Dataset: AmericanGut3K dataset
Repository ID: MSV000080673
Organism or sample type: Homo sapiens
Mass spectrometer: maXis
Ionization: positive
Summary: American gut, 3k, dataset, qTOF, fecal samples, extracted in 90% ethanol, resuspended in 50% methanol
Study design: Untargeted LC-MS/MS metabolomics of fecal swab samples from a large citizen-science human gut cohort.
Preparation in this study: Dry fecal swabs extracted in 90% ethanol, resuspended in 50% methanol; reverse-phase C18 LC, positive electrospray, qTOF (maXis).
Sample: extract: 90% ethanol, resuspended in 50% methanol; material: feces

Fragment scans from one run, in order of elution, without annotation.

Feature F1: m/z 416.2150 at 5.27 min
strong (>30%): 119.0847
medium (5-30%): 120.0882 135.0786
weak (<5%): 281.1349 107.0851 136.0823 409.1566

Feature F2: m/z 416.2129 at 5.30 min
strong (>30%): 119.0850
medium (5-30%): 120.0872 135.0790 391.1499
weak (<5%): 107.0838 409.1671 133.0633 281.1829

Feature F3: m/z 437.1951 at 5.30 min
strong (>30%): 437.1919
medium (5-30%): 432.1714 338.1165 345.2634 391.1506 414.1614 187.1545 433.1726
weak (<5%): 135.0811 409.1546 430.1189 303.1439 358.2202 139.0985 417.2289 251.1012 298.2073 382.3141

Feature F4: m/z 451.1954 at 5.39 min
strong (>30%): 405.1589 428.1757 406.1652 424.1794 423.1712
medium (5-30%): 444.1634 422.1389 446.1306 446.1931 179.0864 419.1158 407.1643 388.1623 145.1036 423.1238 93.0745 240.9846 151.0907

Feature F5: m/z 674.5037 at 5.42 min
strong (>30%): 674.5087
medium (5-30%): 175.1290 117.0904 657.4808 658.4761 349.2496 131.0702 309.2313 233.1748 357.1489 557.3126 359.1400 358.1382 191.1939 309.8481 671.3417 671.4288 672.3815

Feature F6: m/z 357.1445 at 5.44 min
strong (>30%): 357.1494
medium (5-30%): 111.1185 229.2019 332.1901 161.1405 195.1391 276.1886 355.2439 147.0685 125.0208 160.0088 115.1115 301.1288 326.7740 344.0498 159.1136 215.1747 91.0547

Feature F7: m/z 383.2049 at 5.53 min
strong (>30%): 383.2040
medium (5-30%): 103.0751 164.0602 87.0421 330.2882 200.1632 381.1776 215.0685 381.2018 281.1372 99.9900 320.2990 277.2140 282.2511 125.0592 331.2301 341.2351 381.0293

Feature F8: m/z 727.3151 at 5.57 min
strong (>30%): 727.3172 725.3361 667.2913
medium (5-30%): 225.1636 607.2629 665.3105 703.3036 725.4193 666.3101 357.1475 285.1858 288.1753 425.2216 345.2101 427.2096 605.2951 339.1982 473.1508

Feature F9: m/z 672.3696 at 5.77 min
strong (>30%): 669.3094 670.3143 349.1812
medium (5-30%): 609.2931 162.0773 672.3749 339.2900 89.0625 177.1125 124.0780 145.0929 340.2917 344.2251 299.1990 669.3927 309.1805 475.2792 669.2347

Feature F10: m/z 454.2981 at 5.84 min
strong (>30%): 313.2716
medium (5-30%): 451.2272 452.2478 339.1452 427.1884 430.2022 95.0840 392.2211 436.2721 336.2281 357.2150 419.1711 405.1082 185.1331 393.2429 187.1508 413.1974 95.0618

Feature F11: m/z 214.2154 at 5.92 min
strong (>30%): 214.2185
medium (5-30%): 154.1240 100.0636 170.9904 167.0895 84.0792
weak (<5%): 131.9249 173.9855 141.0563 159.1151

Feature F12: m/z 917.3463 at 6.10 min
strong (>30%): 577.1330
medium (5-30%): 578.1337 149.0233 193.0502 385.0883 820.5967 579.1406
weak (<5%): 677.9846 121.0989 386.0945 580.1437 825.5536 915.4488 577.0481 129.0643 423.2874 914.4493 229.9270

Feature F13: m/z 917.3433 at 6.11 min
strong (>30%): 577.1350
medium (5-30%): 578.1370 149.0240 193.0485 579.1414 385.0922
weak (<5%): 578.0857 363.2691 133.0865 533.1125 89.0604 177.1149 677.9763 425.2715 913.4178 789.9902 375.1990 205.0986

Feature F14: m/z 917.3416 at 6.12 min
strong (>30%): 577.1323 578.1353
medium (5-30%): 193.0478 149.0236 579.1406 385.0862
weak (<5%): 321.9259 579.1015 820.6049 563.9612 914.4390 423.2824 913.4320 188.1103 155.0690 453.9438 843.4577 129.0739

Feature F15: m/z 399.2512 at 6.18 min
strong (>30%): 299.1633 399.2537 199.0697
medium (5-30%): 101.0949 98.9830 143.0079 379.1704 243.0951 300.1539 95.0889 109.1032 351.1467 244.1068 339.1667 349.1983 145.1061 224.9713 374.9473

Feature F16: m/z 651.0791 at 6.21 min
strong (>30%): 133.0844 89.0582 651.0776 177.1107 291.2302 221.1384 649.0961
medium (5-30%): 649.4290 85.0991 247.2036 265.1634 645.0724 87.0420 124.0800 643.4218 645.4082 643.7552 243.1492

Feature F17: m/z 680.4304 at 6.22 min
strong (>30%): 133.0846 89.0584 680.4313 177.1115 247.2058 678.4442 221.1381
medium (5-30%): 121.0643 674.7573 678.7850 85.0999 451.2260 291.2287 672.7706 144.0748 166.0878 673.1045 407.2054

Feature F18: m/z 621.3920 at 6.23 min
strong (>30%): 133.0845 89.0581 177.1109 621.3926 221.1371 615.7170 291.2293
medium (5-30%): 199.1240 616.0527 85.0996 243.1498 619.7391 166.0889 210.1154 247.2043 127.1462 265.1627 614.0677

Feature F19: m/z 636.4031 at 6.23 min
strong (>30%): 133.0846 89.0580 177.1101 636.4028
medium (5-30%): 221.1371 247.2042 291.2298 121.0634 634.4132 85.0994 165.0905 630.7310 630.3871 407.2001 451.2276 166.0903 124.0798 87.0427

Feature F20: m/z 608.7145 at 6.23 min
strong (>30%): 133.0845 89.0575 177.1109 606.7157 221.1360 85.0995
medium (5-30%): 607.0528 247.2042 121.0631 601.0457 291.2311 451.2270 127.1462 199.1241 165.0890 131.0689 166.0880 210.1164

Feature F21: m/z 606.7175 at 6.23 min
strong (>30%): 133.0839 89.0581 177.1102 606.7189 221.1366
medium (5-30%): 601.0425 601.3783 121.0639 291.2303 247.2048 85.0996 87.0427 124.0802 199.1226 155.0967 166.0898 165.0888 131.0692

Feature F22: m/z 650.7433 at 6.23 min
strong (>30%): 89.0579 133.0853 177.1111 650.7476 649.0936
medium (5-30%): 221.1374 247.2049 291.2314 121.0641 645.0709 645.4049 165.0892 87.0425 85.0986 131.0686 166.0894 647.0514 127.1474

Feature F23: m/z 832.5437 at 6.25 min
strong (>30%): 832.5445 133.0842 89.0585
medium (5-30%): 177.1111 247.2050 291.2296 121.0629 165.0908 117.0895 87.0422 451.2267 824.0211 273.2253 825.0375 85.0993 124.0788 824.5233 292.2366

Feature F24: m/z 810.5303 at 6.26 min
strong (>30%): 810.5330
medium (5-30%): 133.0847 89.0581 177.1121 291.2314 247.2046 802.0204 802.5209 221.1384 804.9993
weak (<5%): 803.0253 248.2094 85.0994 87.0422 804.4996 121.0629 131.0684 806.5830

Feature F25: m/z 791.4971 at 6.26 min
strong (>30%): 789.0202 788.5203 791.5001 789.5234 133.0852 89.0586
medium (5-30%): 247.2043 291.2312 177.1115 221.1371 780.0052 121.0637 87.0426 780.5052 144.0769 131.0694 165.0893 85.0998

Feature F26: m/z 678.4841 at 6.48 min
strong (>30%): 678.4786
medium (5-30%): 133.0847 291.2306 661.4511 247.2063 89.0584 177.1112 662.4559 165.0895
weak (<5%): 121.0631 292.2337 85.0995 87.0417 675.4655 597.3210 265.1629 119.0841 248.2053

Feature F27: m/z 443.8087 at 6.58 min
strong (>30%): 133.0848 89.0593 351.1999 315.1825 232.1275 188.1031 435.2987 177.1125 166.0883
medium (5-30%): 144.0748 165.0914 351.6975 340.2123 435.8026 221.1388 441.3157 124.0791 210.1111

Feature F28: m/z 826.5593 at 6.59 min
strong (>30%): 826.5595
medium (5-30%): 823.4135 824.4136 822.6069 824.5573 763.3832 133.0879 823.6160
weak (<5%): 89.0579 177.1120 703.3588 523.3033 823.5358 824.0385 825.0588 247.2060 644.3548 823.3323

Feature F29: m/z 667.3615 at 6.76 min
strong (>30%): 667.3687 607.3477
medium (5-30%): 665.3866 547.3308 427.2777 325.2762 487.3051 89.0579 133.0840 291.2306 548.3312 608.3407 221.1405 664.3656 145.1025 177.1123 664.4828
weak (<5%): 664.4197

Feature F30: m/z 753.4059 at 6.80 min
strong (>30%): 753.4038 751.4199
medium (5-30%): 751.5100 693.3743 633.3633 750.4151 513.3206 573.3378 694.3949 453.3027
weak (<5%): 749.4084 511.3293 750.5043 571.3716 210.1152 133.0848 177.1085 690.3862

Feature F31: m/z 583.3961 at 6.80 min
strong (>30%): 581.3307
medium (5-30%): 521.3081 461.2904 177.1106 133.0871 89.0579 583.3986 462.2894 522.3225 571.9084 401.2675 580.4174 483.2832 189.1620 325.2740
weak (<5%): 227.2358 254.1416 144.0753

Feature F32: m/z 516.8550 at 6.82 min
strong (>30%): 133.0847 89.0585 177.1126 508.8438 508.3423 221.1384 516.8552
medium (5-30%): 417.2400 199.1222 506.3622 414.7621 87.0403 210.1205 243.1485 144.0793 85.0985 254.1417 279.2067

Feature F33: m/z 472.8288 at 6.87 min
strong (>30%): 89.0583 133.0849 464.3194 177.1120 373.2143
medium (5-30%): 362.2248 472.8282 464.8135 243.1517 461.8405 210.1140 232.1323 188.1030 166.0892 199.1265 373.7120 85.1011 363.1745

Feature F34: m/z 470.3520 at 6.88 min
strong (>30%): 89.0585 133.0855 464.3183 373.2156 362.2180 461.8429 177.1112 462.3361
medium (5-30%): 362.7292 232.1286 221.1386 199.1246 271.2602 233.2241 166.0905 144.0771 370.7310 464.8262

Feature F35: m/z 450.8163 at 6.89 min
strong (>30%): 89.0583 133.0856 351.2041 188.1026 177.1097 166.0886 442.3047 210.1152 85.0990 340.2112 80.0531 199.1225
medium (5-30%): 221.1370 243.1569 351.7036 155.0968 232.1305 279.2039

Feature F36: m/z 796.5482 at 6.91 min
strong (>30%): 796.5490
medium (5-30%): 792.5925 89.0591
weak (<5%): 793.5955 255.2300 794.5363 794.5897 793.4970 795.0302 775.5621 177.1120 793.4287

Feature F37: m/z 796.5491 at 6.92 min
strong (>30%): 796.5506
medium (5-30%): 792.6030
weak (<5%): 794.5495 89.0586 793.5837 793.4932 794.4893 133.0841 255.2300 177.1163 775.5717 291.2373 87.0415 131.0714

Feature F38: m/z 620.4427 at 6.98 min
strong (>30%): 620.4437
weak (<5%): 617.3869 618.3950 540.0074 618.4600 255.2318 287.9479 393.9692 617.4918 475.9913 245.9386 558.0214 477.9895 331.9528 274.9303 133.0864 247.9301

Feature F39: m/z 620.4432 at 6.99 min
strong (>30%): 620.4432
weak (<5%): 540.0113 618.4299 617.4878 617.3797 558.0181 477.9904 475.9952 255.2320 133.0851 351.9597

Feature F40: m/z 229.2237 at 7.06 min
strong (>30%): 83.0845 125.0941 209.1960 194.1315 85.0977 139.1107 188.1754 173.1562 182.9615 192.1862 97.0968 111.0775 113.1328 101.0584 227.2046 89.0598 128.9480 186.1096

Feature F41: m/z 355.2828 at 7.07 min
strong (>30%): 355.2819
medium (5-30%): 331.3037
weak (<5%): 107.0517 135.0793 332.3028 95.0835 353.2752 80.9985 235.1309 307.2102 147.0854 191.0753 153.1688 77.0058 335.2171 352.9698 123.1156 309.3463

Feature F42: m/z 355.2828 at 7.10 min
strong (>30%): 355.2836
medium (5-30%): 331.3023
weak (<5%): 313.2891 332.3047 93.0708 75.0231 95.0835 154.1220 178.8766 255.1964 248.2204 79.0174 103.0555 115.0566 347.0941 140.0405 133.0858 331.1993

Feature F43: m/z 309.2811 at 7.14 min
strong (>30%): 268.3016 307.2095 123.1146 230.1412 185.0352 207.1332 274.1014 293.2764 172.0623 293.2151 181.1588 264.0911 307.3070

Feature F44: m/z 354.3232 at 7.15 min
strong (>30%): 331.2993 354.3203
medium (5-30%): 313.2982 338.3332 147.0873 131.0875 195.1241 184.0765 162.8563 75.0270 296.2813 97.1006 266.1628 154.1202 117.0761 289.2196 293.2627 309.1218

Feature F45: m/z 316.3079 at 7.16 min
strong (>30%): 314.2552 256.0769 226.2550 280.9209 314.3268 137.9619 228.1565 123.1148 197.1493 75.0431 314.2973

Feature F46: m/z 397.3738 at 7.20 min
strong (>30%): 397.3788 142.1215
medium (5-30%): 86.0950 159.1483 128.1040 161.1579 395.3655 319.0482 152.1128 341.3239 395.2881 135.0025 165.0942 194.0963 219.2245 199.1343 211.1316 351.2473

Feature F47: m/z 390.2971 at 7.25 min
strong (>30%): 166.0857 120.0796
medium (5-30%): 167.0862 273.3271 344.2749 388.2882 316.2346 136.0364 99.0430 166.0412 349.2509 95.0834 387.3358 324.2642
weak (<5%): 121.0786 345.2950 138.0995 166.0187

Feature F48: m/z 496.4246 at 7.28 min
strong (>30%): 435.2726 283.1756 493.3174 479.4035 133.0872 123.1166 269.2469 83.0095 185.0280 105.0394 297.1613 375.2710 243.2384 496.4212 259.2427 119.0834 294.9314 494.3137

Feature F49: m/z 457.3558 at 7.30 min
strong (>30%): 457.3500
medium (5-30%): 455.2955 455.3493 177.1141 111.1156 385.8737 178.0977 140.1411 125.0808 266.7191 197.9785 318.9512 227.0694 453.6781 256.1891 342.1961 441.3602 302.2894

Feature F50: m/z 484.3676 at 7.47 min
strong (>30%): 89.0583 481.8090 481.3054 133.0847 478.3295 177.1111 475.8569
medium (5-30%): 283.2637 482.3132 373.2151 221.1378 478.8327 362.2248 166.0927 232.1295 481.2592 210.1161 299.3069

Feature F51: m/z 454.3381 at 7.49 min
strong (>30%): 435.3690 133.0843 436.3661 239.1472 98.9840
medium (5-30%): 89.0553 87.0421 340.2081 351.2073 221.1362 265.1273 454.3395 85.0991 177.1111 391.3391 283.2710 200.1346 116.9979

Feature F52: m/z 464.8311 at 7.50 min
strong (>30%): 351.2031 133.0861 456.8179 210.1172 456.3233 188.1028 89.0580 254.1439 177.1136
medium (5-30%): 351.7159 141.1690 232.1317 144.0746 85.0985 340.2120 362.2265 299.2911 166.0859

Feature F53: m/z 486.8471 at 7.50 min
strong (>30%): 89.0576 133.0854 478.3322 373.2148 362.2230 177.1127 475.8584 377.2185
medium (5-30%): 210.1178 232.1357 486.8477 188.1021 221.1417 265.1609 485.3116 476.3481 478.8398 315.2365

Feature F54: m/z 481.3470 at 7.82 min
strong (>30%): 481.3490
medium (5-30%): 89.0620
weak (<5%): 479.3363 435.3774 133.0807 309.3358 313.2799 446.3905 151.1474 479.1991 93.0686 99.1127 284.2718 115.1077 142.1698 340.3187 310.2868 479.4419

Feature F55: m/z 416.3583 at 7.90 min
strong (>30%): 151.0746
medium (5-30%): 191.1066 152.0781 111.1159 192.1138
weak (<5%): 309.2732 205.1182 123.0800 177.0940 275.2009 254.0595 206.1214 416.3605 177.1608 163.0863 163.1145 317.2423 165.0813

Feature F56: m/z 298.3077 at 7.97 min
strong (>30%): 256.2645 298.3120
medium (5-30%): 257.2657
weak (<5%): 256.2131 238.2539 215.1828 97.0958 166.1612 117.1092

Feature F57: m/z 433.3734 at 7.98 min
strong (>30%): 151.0744
medium (5-30%): 98.9835 191.1072 152.0779 154.1183 123.0805 431.3470 215.1765 414.3453
weak (<5%): 191.1315 150.0669 231.0226 192.1041 116.9933 210.9883 297.2095 162.1382 219.1297

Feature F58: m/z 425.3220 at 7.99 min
strong (>30%): 425.3229
medium (5-30%): 154.1226 184.1379 423.3571 81.0694 228.2294 329.1745 242.2833 383.3282 376.1877 315.9819 98.1054 165.0872 309.2545 191.1708 175.1480 177.1089 423.2962

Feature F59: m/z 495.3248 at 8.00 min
strong (>30%): 311.2937 495.3252 89.0580
medium (5-30%): 312.2982 133.0840 87.0445 221.1349
weak (<5%): 111.1156 493.3463 177.1090 85.0989 155.0200 492.3221 194.0961 155.0999 493.8199 243.1829 267.2657

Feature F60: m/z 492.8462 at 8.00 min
strong (>30%): 311.2937
medium (5-30%): 312.3026 89.0583 133.0874 267.2686 177.1087 297.2790 85.1028 283.2584
weak (<5%): 272.7392 477.4162 144.0742 437.2213 99.1160 459.3236 164.1045 199.0997 97.1026

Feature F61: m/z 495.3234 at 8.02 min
strong (>30%): 495.3249 311.2949
medium (5-30%): 312.2956 177.1112 133.0871
weak (<5%): 89.0567 125.1330 127.1457 398.6527 117.0870 433.3280 449.4399 133.0637 221.1422 323.3005 418.7744 362.2231 97.1025

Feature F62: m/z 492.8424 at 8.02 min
strong (>30%): 311.2949
medium (5-30%): 312.3038 89.0564 492.8394 133.0773 267.2631 473.1422 188.1071 87.0451 199.1307 136.1167 177.1148 270.1858 311.2354 297.2658 173.1330 459.2959 484.3185

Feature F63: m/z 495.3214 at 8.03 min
strong (>30%): 495.3232 311.2944
medium (5-30%): 133.0851 312.3053 155.0986
weak (<5%): 484.3338 177.1143 97.0998 268.2678 394.3676 378.2218 437.2492 442.9636 98.9838 254.1430 272.7032 415.3265 298.1748

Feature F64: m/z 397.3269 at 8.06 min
strong (>30%): 397.3316
medium (5-30%): 118.0823 99.0826 339.2499 379.2888 321.3155 95.0849 161.1323 225.1649 207.2052 148.1183 89.0564 271.1516
weak (<5%): 299.2721 300.3053

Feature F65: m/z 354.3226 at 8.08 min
strong (>30%): 331.3048 313.2860
medium (5-30%): 332.3106 333.3075 131.0886 83.0832 319.7474 113.0343 189.1326 295.2670 314.3060 109.0959 117.0688 283.3250 339.2708 350.2161 99.1154 189.1663

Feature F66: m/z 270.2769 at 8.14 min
strong (>30%): 97.0972 225.2143 227.2534 86.0600 151.0716

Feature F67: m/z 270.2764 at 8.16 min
strong (>30%): 270.2787
medium (5-30%): 252.2624 83.0816

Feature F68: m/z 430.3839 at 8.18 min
strong (>30%): 165.0912 311.2917
medium (5-30%): 166.0903 120.0779 194.9909 231.0302 312.3054 428.3805 180.1003 281.1094 229.2010 137.0899 319.2954 322.7242 83.0731 159.1181 283.0953 387.2575

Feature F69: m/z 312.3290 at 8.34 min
strong (>30%): 312.3254
medium (5-30%): 109.0999 270.2793 193.1961 94.0277 85.0982
weak (<5%): 264.9821 296.3280 159.1173 233.1153 166.0444 222.8814 229.1983 264.0553 241.0388 252.1146

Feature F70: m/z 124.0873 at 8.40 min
strong (>30%): 124.0873
medium (5-30%): 123.0876 123.0673

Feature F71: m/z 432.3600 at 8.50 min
strong (>30%): 432.3594 191.1068 98.9831 164.0830
medium (5-30%): 192.1117 189.0883 197.0123 151.0732 109.0993 415.3506 430.3262 127.1091 165.0916 163.1105 150.0694 399.3220 267.1748 414.3439

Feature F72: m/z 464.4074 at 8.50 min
strong (>30%): 154.1207 464.4055 155.1293
medium (5-30%): 107.0866 201.1681 205.2047 198.0654 137.1354 229.1930 250.2465 339.2691 121.0952 113.1335 297.2763 407.2328 223.0337 345.2507 272.0832

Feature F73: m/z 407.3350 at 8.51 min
strong (>30%): 166.1269 407.3341 405.3231 98.9861
medium (5-30%): 84.0905 131.0873 95.0832 154.1266 163.0948 151.0366 152.1546 155.1033 161.1258 267.1690 155.1252 177.1599 243.2128 388.3677

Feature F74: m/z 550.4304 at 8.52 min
strong (>30%): 311.2946
medium (5-30%): 312.2975 550.4311
weak (<5%): 313.3022 505.4047 115.1099 89.0567 339.3271 134.1050 430.3803 145.1037 534.4088 514.3431
